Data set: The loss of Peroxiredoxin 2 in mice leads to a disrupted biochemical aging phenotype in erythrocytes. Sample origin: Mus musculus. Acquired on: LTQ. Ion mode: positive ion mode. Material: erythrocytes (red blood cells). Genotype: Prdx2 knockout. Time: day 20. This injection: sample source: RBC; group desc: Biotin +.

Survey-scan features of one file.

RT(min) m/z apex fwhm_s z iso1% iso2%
3.97 433.3 2.7e4 2 1 36 25
3.97 132.2 2.6e4 13 - - -
3.97 359.3 2.3e4 2 - - -
3.97 261.1 2.1e4 3 - - -
3.97 305.1 2.0e4 6 - - -
3.97 511.3 1.8e4 2 - - -
3.97 447.1 1.8e4 2 1 44 -
3.97 523.8 1.5e4 2 - - -
3.97 277.1 1.5e4 8 - - -
3.97 495.5 1.5e4 3 - - -
3.97 431.3 1.4e4 2 - - -
3.97 362.7 1.0e4 3 - - -
3.97 519.5 1.0e4 4 - - -
3.97 824.5 9.8e3 4 - - -
3.97 445.4 9.7e3 9 - - -
3.97 621.3 9.6e3 5 - - -
3.98 471.1 6.1e4 2 1 24 12
3.98 222.0 4.6e4 4 - - -
3.98 512.2 1.5e4 2 - - -
3.99 335.2 1.7e4 5 - - -
3.99 427.1 1.1e4 15 - - -
3.99 338.1 9.9e3 8 - - -
4.00 394.4 6.6e4 5 - - -
4.00 412.8 1.7e4 6 - - -
4.00 308.0 1.4e4 4 - - -
4.00 334.1 1.2e4 4 - - -
4.01 811.1 3.0e4 5 1 55 -
4.01 333.1 2.6e4 2 - - -
4.01 520.1 1.6e4 4 - - -
4.01 311.9 1.1e4 6 - - -
4.01 378.2 9.9e3 3 - - -
4.02 238.1 1.7e4 5 - - -
4.02 332.1 1.4e4 5 - - -
4.02 533.4 1.7e4 2 1 29 -
4.02 420.1 1.1e4 6 - - -
4.02 475.8 1.0e4 5 - - -
4.02 520.3 9.4e3 4 - - -
4.03 263.2 1.4e4 8 - - -
4.03 341.3 1.0e4 4 - - -
4.04 411.4 5.1e4 4 - - -
4.04 340.3 1.2e4 2 - - -
4.04 410.2 3.7e4 8 - - -
4.05 361.2 1.7e4 2 - - -
4.05 388.1 1.3e4 2 - - -
4.06 359.1 4.6e4 2 1 36 -
4.06 555.4 2.2e4 2 - - -
4.06 409.2 1.7e4 4 - - -
4.06 412.6 1.4e4 4 - - -
4.07 562.0 1.2e4 3 - - -
4.07 254.1 3.0e4 3 - - -
4.09 577.4 2.4e4 2 1 27 -
4.09 409.5 2.1e4 3 - - -
4.09 422.0 1.0e4 2 - - -
4.09 478.2 2.8e4 2 1 40 -
4.09 138.2 2.0e4 30 - - -
4.09 307.1 1.2e4 4 - - -
4.09 498.9 9.3e3 3 - - -
4.10 126.2 1.3e4 10 - - -
4.10 384.4 1.1e4 3 - - -
4.11 127.2 4.0e4 82 - - -
4.11 266.1 9.7e3 11 - - -
4.12 394.4 6.2e4 4 - - -
4.12 410.0 2.3e4 10 - - -
4.12 335.2 1.1e4 9 - - -
4.13 356.1 4.7e4 2 1 33 -
4.13 599.8 9.4e3 2 - - -
4.14 411.1 5.2e4 4 - - -
4.14 393.1 1.2e4 4 - - -
4.14 275.1 1.2e4 8 - - -
4.14 520.2 9.8e3 5 - - -
4.14 270.1 2.3e4 2 - - -
4.14 287.0 2.1e4 2 - - -
4.14 326.3 1.3e4 7 - - -
4.14 343.9 9.5e3 5 - - -
4.15 390.4 1.3e4 6 - - -
4.15 120.1 1.2e4 17 - - -
4.15 375.2 1.1e4 3 - - -
4.15 414.1 1.0e4 3 - - -
4.16 621.6 2.4e4 3 - - -
4.16 363.1 1.7e4 3 - - -
4.16 368.2 1.4e4 8 - - -
4.16 364.0 1.2e4 2 - - -
4.16 306.1 1.1e4 5 - - -
4.17 342.1 2.2e4 3 - - -
4.18 253.2 3.2e4 3 - - -
4.18 575.0 2.0e4 4 1 53 -
4.18 294.1 1.2e4 5 - - -
4.18 326.1 1.0e4 5 - - -
4.18 218.1 5.4e4 3 - - -
4.18 255.0 4.6e4 3 - - -
4.18 226.1 2.5e4 5 - - -
4.18 331.1 2.0e4 16 - - -
4.18 404.4 1.5e4 2 - - -
4.18 403.3 1.5e4 4 - - -
4.18 309.2 1.5e4 3 - - -
4.18 317.9 1.5e4 5 - - -
4.18 605.5 1.4e4 4 1 37 -
4.18 575.2 1.1e4 2 - - -
4.18 577.3 9.6e3 2 - - -
4.19 194.2 7.7e4 6 - - -
4.19 405.1 2.3e4 3 - - -
4.19 405.9 1.5e4 3 - - -
4.19 605.9 1.4e4 4 - - -
4.19 643.3 1.4e4 2 - - -
4.19 319.2 1.2e4 3 - - -
4.19 435.0 9.7e3 2 - - -
4.20 315.1 2.8e4 2 - - -
4.20 390.1 2.6e4 2 - - -
4.20 389.2 1.7e4 2 - - -
4.20 408.6 1.7e4 2 - - -
4.20 113.2 1.0e4 14 - - -
4.20 338.2 9.4e3 3 - - -
4.21 394.4 7.0e4 5 - - -
4.21 155.1 3.6e4 74 - - -
4.21 242.1 2.4e4 2 - - -
4.21 128.2 2.0e4 23 - - -
4.21 327.1 1.5e4 8 - - -
4.21 303.1 1.4e4 10 - - -
4.22 412.6 1.6e4 2 - - -
4.22 393.3 1.1e4 3 - - -
4.22 490.5 1.1e4 5 - - -
4.22 336.4 1.0e4 5 - - -
4.23 671.5 8.0e4 2 - - -
4.23 670.4 6.8e4 3 - - -
4.23 593.0 5.4e4 2 1 36 -
4.23 536.0 1.7e4 2 - - -
4.23 367.2 1.5e4 4 - - -
4.23 428.1 1.4e4 3 - - -
4.23 433.3 1.3e4 4 - - -
4.23 475.6 1.0e4 5 - - -
4.23 617.4 9.9e3 2 - - -
4.23 370.2 9.9e3 5 - - -
4.24 670.7 3.4e4 3 - - -
4.24 372.8 3.2e4 1 - - -
4.24 455.1 2.7e4 3 - - -
4.24 374.0 1.6e4 3 - - -
4.24 672.8 1.5e4 3 - - -
4.24 667.4 1.2e4 3 - - -
4.24 695.1 1.2e4 2 - - -
4.24 362.4 1.2e4 3 - - -
4.24 554.6 9.8e3 2 - - -
4.24 465.8 9.6e3 2 - - -
4.24 552.0 9.4e3 3 - - -
4.24 450.1 3.8e4 3 1 44 -
4.24 672.1 3.3e4 2 - - -
4.24 346.2 1.1e4 5 - - -
4.24 464.0 1.1e4 4 - - -
4.26 412.2 2.2e4 3 - - -
4.26 357.2 9.8e3 4 - - -
4.26 355.1 3.6e4 3 - - -
4.26 356.1 1.5e4 3 - - -
4.26 479.0 1.3e4 2 1 45 -
4.26 310.1 1.2e4 3 - - -
4.27 666.3 3.8e4 2 - - -
4.27 410.3 2.6e4 4 - - -
4.27 489.5 1.4e4 3 - - -
4.27 483.6 1.2e4 3 - - -
4.27 377.1 1.2e4 4 - - -
4.27 386.3 9.7e3 5 - - -
4.27 631.1 9.3e3 5 1 63 26
4.28 157.1 5.9e4 91 - - -
4.28 131.2 1.9e4 8 - - -
4.28 252.1 1.5e4 24 - - -
4.29 390.1 4.3e4 3 - - -
4.29 294.1 2.4e4 7 - - -
4.29 264.2 2.0e4 5 - - -
4.29 373.2 1.3e4 5 - - -
4.29 389.4 1.0e4 3 - - -
4.29 346.9 9.7e3 3 - - -
4.29 174.2 5.2e4 84 - - -
4.30 315.1 3.6e4 2 - - -
4.30 811.3 1.7e4 3 - - -
4.30 493.8 9.5e3 2 - - -
4.31 375.1 2.5e4 2 - - -
4.31 416.1 1.1e4 2 - - -
4.31 946.2 1.0e4 5 - - -
4.31 664.3 1.0e4 2 - - -
4.32 448.2 2.2e4 6 1 48 -
4.32 410.1 2.0e4 5 - - -
4.32 508.3 1.9e4 1 - - -
4.32 302.2 1.7e4 8 - - -
4.32 326.2 1.6e4 3 - - -
4.32 276.1 1.3e4 21 - - -
4.32 332.2 1.2e4 10 - - -
4.32 509.5 1.2e4 2 - - -
4.32 408.3 1.1e4 4 - - -
4.32 384.4 1.1e4 3 - - -
4.33 411.7 3.9e4 4 - - -
4.33 427.1 1.4e4 6 - - -
4.33 503.5 9.7e3 3 - - -
4.34 523.0 1.8e4 2 - - -
4.34 347.2 1.5e4 3 - - -
4.34 346.3 9.7e3 4 - - -
4.35 220.0 3.2e4 3 - - -
4.35 453.4 1.6e4 2 - - -
4.35 362.0 1.5e4 3 - - -
4.35 537.9 1.3e4 2 - - -
4.35 810.3 1.3e4 15 - - -
4.36 361.7 2.6e4 3 - - -
4.36 335.2 1.6e4 8 - - -
